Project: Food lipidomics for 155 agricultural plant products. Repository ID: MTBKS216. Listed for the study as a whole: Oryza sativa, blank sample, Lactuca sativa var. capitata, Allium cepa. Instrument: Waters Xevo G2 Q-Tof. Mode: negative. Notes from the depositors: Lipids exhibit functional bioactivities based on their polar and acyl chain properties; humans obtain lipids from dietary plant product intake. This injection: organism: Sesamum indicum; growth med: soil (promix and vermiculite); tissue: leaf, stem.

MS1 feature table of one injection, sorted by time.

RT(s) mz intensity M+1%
333 966.529 1.6e2 -
334 942.542 7.0e2 -
334 1007.553 3.7e2 -
334 1083.564 3.6e2 -
334 1034.579 2.7e2 -
334 960.558 1.9e2 -
334 219.850 1.8e2 -
334 1002.565 5.4e2 -
334 1028.563 3.9e2 -
334 980.530 3.7e2 -
334 1027.571 1.8e2 -
335 137.012 5.1e2 -
335 1004.549 4.7e2 -
335 195.812 4.5e2 -
335 1071.380 3.4e2 -
335 1082.412 3.3e2 -
335 1085.571 2.2e2 -
335 1056.591 2.0e2 -
335 673.482 1.4e2 -
336 990.587 4.7e2 -
336 197.809 4.6e2 -
336 990.516 3.6e2 -
336 1003.556 2.7e2 -
336 221.842 1.9e2 -
336 873.655 1.7e2 -
337 674.596 5.0e2 -
337 669.455 4.4e2 -
337 860.648 3.8e2 -
337 854.667 3.7e2 -
337 800.590 3.4e2 -
337 1573.154 3.4e2 -
337 886.641 1.9e2 -
337 638.612 7.0e2 -
337 884.649 5.3e2 -
338 144.881 3.2e2 -
338 144.925 2.1e2 -
338 696.478 1.7e2 -
339 637.595 6.2e2 -
339 752.645 5.0e2 -
339 130.040 2.7e2 -
340 898.649 7.0e2 -
340 886.659 6.5e2 -
340 874.644 5.3e2 -
340 109.038 4.4e2 -
340 976.742 4.2e2 -
340 802.567 2.5e2 -
340 136.049 2.0e2 -
341 768.634 6.6e2 -
341 784.636 3.8e2 -
341 826.565 2.9e2 -
341 999.715 1.6e2 -
341 989.694 1.5e2 -
343 800.553 4.2e2 -
343 697.611 1.6e2 -
345 977.743 5.7e2 -
345 946.720 2.7e2 -
345 911.682 2.0e2 -
346 955.733 6.7e2 -
346 959.720 3.8e2 -
348 695.460 3.3e2 -
349 564.512 3.2e2 -
349 693.442 2.3e2 -
349 180.843 7.1e2 -
349 665.576 6.7e2 -
349 322.714 3.1e2 -
349 1073.714 1.1e2 -
350 665.561 6.4e2 -
350 671.478 4.2e2 -
350 940.709 2.0e2 -
350 286.753 1.1e2 -
351 800.628 6.2e2 -
351 769.640 3.3e2 -
351 1069.715 2.7e2 -
353 771.654 4.6e2 64
353 519.521 2.6e2 -
353 801.620 2.5e2 -
353 784.653 1.9e2 -
354 822.659 4.3e2 -
354 783.660 3.0e2 -
354 774.657 2.5e2 -
354 694.456 1.9e2 -
354 803.567 1.2e2 -
356 889.673 6.5e2 80
356 779.651 6.4e2 -
356 320.721 1.7e2 -
356 802.543 1.7e2 -
357 732.611 6.7e2 -
357 939.535 2.6e2 -
357 778.664 2.5e2 -
358 299.201 6.7e2 -
358 923.696 2.1e2 -
358 926.682 2.0e2 -
359 781.622 3.7e2 -
359 877.639 3.2e2 -
359 602.526 1.8e2 -
359 799.620 1.4e2 -
359 111.007 1.2e2 -
359 922.697 6.2e2 -
359 669.445 3.2e2 -
359 913.662 2.2e2 -
359 139.004 1.6e2 -
360 920.695 7.0e2 -
360 671.475 6.4e2 -
360 142.882 6.0e2 -
360 839.626 3.3e2 -
361 299.207 4.1e2 -
361 695.455 4.1e2 -
361 1083.759 1.6e2 -
361 106.041 1.3e2 -
362 838.634 7.2e2 44
362 862.646 5.8e2 -
362 932.736 2.6e2 -
362 765.615 5.3e2 -
362 760.653 3.4e2 -
362 924.608 2.4e2 -
362 672.472 1.5e2 -
362 101.931 1.4e2 -
363 983.733 4.9e2 -
363 691.439 2.3e2 -
363 911.603 1.4e2 -
363 180.837 4.3e2 -
363 939.544 2.6e2 -
363 100.930 1.6e2 -
363 109.049 1.2e2 -
363 109.040 4.3e2 -
363 909.683 1.7e2 72
363 955.523 1.1e2 -
364 191.023 2.6e2 -
365 577.529 2.8e2 -
365 745.620 1.2e2 -
366 195.813 2.7e2 -
366 121.044 2.3e2 -
366 1082.760 4.1e2 -
366 782.660 2.0e2 -
366 772.665 1.8e2 -
367 1538.204 3.7e2 -
368 856.638 6.2e2 -
368 957.715 5.1e2 -
368 1004.767 2.5e2 -
369 768.664 1.8e2 -
369 577.519 2.4e2 -
369 711.655 1.3e2 -
370 937.537 3.8e2 -
370 782.673 3.6e2 -
370 798.676 3.3e2 -
370 858.621 2.2e2 -
371 669.451 5.3e2 -
371 1003.735 5.2e2 -
371 741.639 4.6e2 -
371 180.838 4.2e2 -
371 983.752 3.7e2 -
371 1059.727 3.3e2 104
371 938.554 3.1e2 -
371 134.035 2.4e2 -
371 938.690 1.5e2 -
371 912.684 6.5e2 -
371 822.642 2.7e2 -
371 792.684 2.4e2 -
371 1058.772 2.3e2 -
372 747.619 7.2e2 -
372 299.203 6.1e2 -
372 100.937 4.6e2 -
372 823.664 1.7e2 -
372 1013.715 1.4e2 -
372 1582.079 1.3e2 -
372 1383.910 1.2e2 -
372 1029.776 3.4e2 -
372 947.751 3.1e2 -
372 142.880 2.5e2 -
373 958.744 7.1e2 -
373 1058.732 6.2e2 -
373 711.646 1.3e2 -
373 100.933 7.0e2 -
373 1030.754 4.0e2 -
373 984.770 3.6e2 -
373 900.647 1.1e2 -
374 191.020 2.5e2 -
375 144.882 5.0e2 -
375 1442.894 6.1e2 -
375 960.744 4.3e2 -
375 673.476 3.0e2 -
375 693.452 2.6e2 -
375 485.273 1.6e2 -
375 766.620 1.2e2 -
375 158.976 7.0e2 -
375 878.653 4.8e2 -
375 914.689 3.3e2 -
375 121.041 1.2e2 -
375 136.053 1.1e2 -
376 853.649 4.5e2 -
376 322.724 2.3e2 -
376 889.682 1.9e2 -
376 1442.921 6.8e2 -
377 888.679 4.7e2 -
377 320.721 1.9e2 -
378 158.973 4.2e2 -
378 670.456 2.6e2 -
378 219.848 1.6e2 -
379 903.682 4.9e2 -
379 694.600 2.3e2 -
379 672.481 1.5e2 -
379 195.809 3.0e2 -
379 187.944 1.1e2 -
379 877.647 4.9e2 -
380 197.806 5.5e2 -
380 531.483 5.4e2 -
380 712.659 3.7e2 -
380 107.027 1.2e2 -
380 1049.720 1.2e2 74
380 191.020 6.5e2 -
380 603.528 6.3e2 -
380 1441.919 4.8e2 -
380 1074.741 4.4e2 -
380 914.678 3.7e2 63
380 322.716 1.8e2 -
380 938.548 1.6e2 -
380 749.643 6.5e2 -
380 671.469 5.0e2 -
380 696.476 3.6e2 -
380 1047.735 3.2e2 -
380 927.733 3.1e2 -
380 928.749 2.8e2 -
380 547.548 6.6e2 -
380 926.714 3.8e2 -
380 693.599 3.7e2 -
380 673.489 1.7e2 -
380 319.227 1.4e2 -
381 693.443 2.5e2 -
381 593.542 1.8e2 -
381 134.899 1.6e2 -
381 669.453 3.9e2 -
381 604.547 3.1e2 -
381 144.884 2.7e2 -
381 532.484 2.5e2 -
381 901.671 1.8e2 -
381 800.685 1.2e2 -
381 743.642 7.0e2 42
381 914.693 6.4e2 -
381 485.293 1.4e2 -
381 903.670 1.2e2 -
382 808.633 6.0e2 59
382 137.013 2.4e2 -
382 765.618 2.2e2 -
382 1074.760 2.0e2 -
382 764.619 1.4e2 -
383 743.659 6.2e2 -
383 144.879 4.1e2 -
383 548.551 3.8e2 -
383 716.639 3.8e2 -
383 575.520 3.7e2 -
383 680.663 1.8e2 -
383 723.663 1.5e2 -
383 911.707 6.9e2 -
383 794.694 3.2e2 -
383 770.690 2.5e2 -
384 575.507 5.7e2 -
384 1006.775 5.3e2 -
384 796.692 4.6e2 53
384 799.683 2.6e2 -
384 762.595 1.9e2 75
384 101.937 1.7e2 -
384 776.676 1.2e2 -
384 603.540 5.5e2 -
384 912.717 4.2e2 -
384 926.729 2.9e2 -
384 130.042 1.8e2 -
384 1557.052 1.8e2 -
384 199.807 1.5e2 -
384 888.530 1.4e2 -
385 852.649 5.6e2 -
385 786.673 4.3e2 -
385 841.649 3.2e2 -
385 123.059 2.9e2 -
385 106.040 2.8e2 -
385 883.670 1.8e2 -
385 146.969 1.6e2 -
385 740.677 3.5e2 -
385 722.673 3.4e2 -
385 800.552 1.9e2 -
385 1090.740 1.2e2 -
385 728.639 5.9e2 56
385 937.529 4.7e2 -
385 1084.758 1.3e2 -
385 1007.766 4.5e2 -
385 749.634 4.0e2 -
385 1442.907 3.0e2 -
385 604.534 2.7e2 -
385 716.630 2.5e2 -
385 958.761 1.8e2 -
386 695.472 5.7e2 -
386 219.849 4.9e2 -
386 890.671 3.5e2 -
386 693.446 6.0e2 -
386 869.574 5.4e2 -
386 802.565 2.4e2 -
386 135.049 1.5e2 -
386 136.051 2.5e2 -
386 808.639 1.8e2 -
386 855.675 5.2e2 -
386 882.652 3.6e2 -
386 438.436 2.1e2 -
386 864.661 1.8e2 -
387 902.695 2.4e2 -
387 829.656 2.3e2 -
387 221.847 1.4e2 -
387 723.684 1.2e2 -
387 116.928 1.2e2 -
387 672.473 4.0e2 -
387 693.465 3.7e2 -
387 324.714 1.7e2 -
387 137.010 1.4e2 -
387 1006.791 4.7e2 -
387 191.021 3.6e2 -
387 322.711 2.1e2 -
387 869.560 1.6e2 -
387 197.808 6.9e2 -
387 875.686 2.8e2 -
387 870.550 2.7e2 -
387 866.668 2.4e2 -
387 1007.775 1.5e2 -
387 257.823 1.2e2 -
388 785.657 6.6e2 -
388 760.646 5.7e2 -
388 853.648 3.9e2 -
388 123.056 3.4e2 -
388 195.812 3.6e2 -
388 142.885 3.1e2 -
388 917.701 1.6e2 -
388 766.631 6.7e2 75
388 914.675 4.8e2 -
388 101.935 3.7e2 -
388 144.883 3.7e2 -
388 299.203 3.1e2 -
388 485.285 1.8e2 -
388 952.662 1.3e2 -
388 695.461 4.1e2 -
388 915.692 3.4e2 -
388 1466.936 2.3e2 -
388 865.672 1.5e2 -
389 180.842 6.0e2 -
389 863.662 5.0e2 -
389 1031.801 3.7e2 -
389 938.546 3.2e2 -
389 137.005 1.7e2 -
389 694.457 2.2e2 -
389 630.560 1.3e2 -
389 998.534 1.2e2 -
389 852.653 1.1e2 -
389 767.642 3.8e2 -
389 111.009 3.2e2 -
389 985.740 3.0e2 -
389 890.686 2.4e2 -
389 917.645 2.1e2 -
389 616.543 1.4e2 -
390 885.686 4.4e2 -
390 669.451 4.3e2 -
390 195.808 3.7e2 -
390 866.653 1.5e2 -
390 762.598 1.3e2 -
390 940.670 1.5e2 -
390 144.881 5.2e2 -
390 1032.788 2.6e2 -
390 699.496 1.6e2 -
390 939.642 2.4e2 -
390 800.555 2.3e2 -
390 705.469 2.1e2 -
390 696.477 2.0e2 -
391 1031.766 6.8e2 -
391 159.976 4.5e2 -
391 787.675 4.4e2 -
391 1446.959 3.0e2 -
391 605.560 2.8e2 -
391 954.590 2.7e2 -
391 547.540 4.4e2 -
391 630.542 1.9e2 -
391 757.667 6.0e2 -
391 199.811 4.6e2 -
391 763.598 3.7e2 -
391 142.885 2.0e2 -
391 903.673 1.2e2 -
392 191.019 1.9e2 -
393 802.574 1.2e2 -
393 322.712 5.1e2 -
393 706.476 3.9e2 -
393 884.662 2.3e2 -
394 195.809 5.9e2 -
394 937.543 3.1e2 -
394 787.675 3.7e2 -
394 101.933 3.4e2 -
394 899.697 3.2e2 77
394 885.681 2.8e2 -
394 698.482 2.4e2 -
395 197.808 6.2e2 -
395 916.705 2.9e2 -
395 182.836 1.1e2 -
395 760.668 4.3e2 -
395 737.688 3.8e2 -
395 106.041 2.1e2 -
396 696.685 3.3e2 -
396 199.806 1.7e2 -
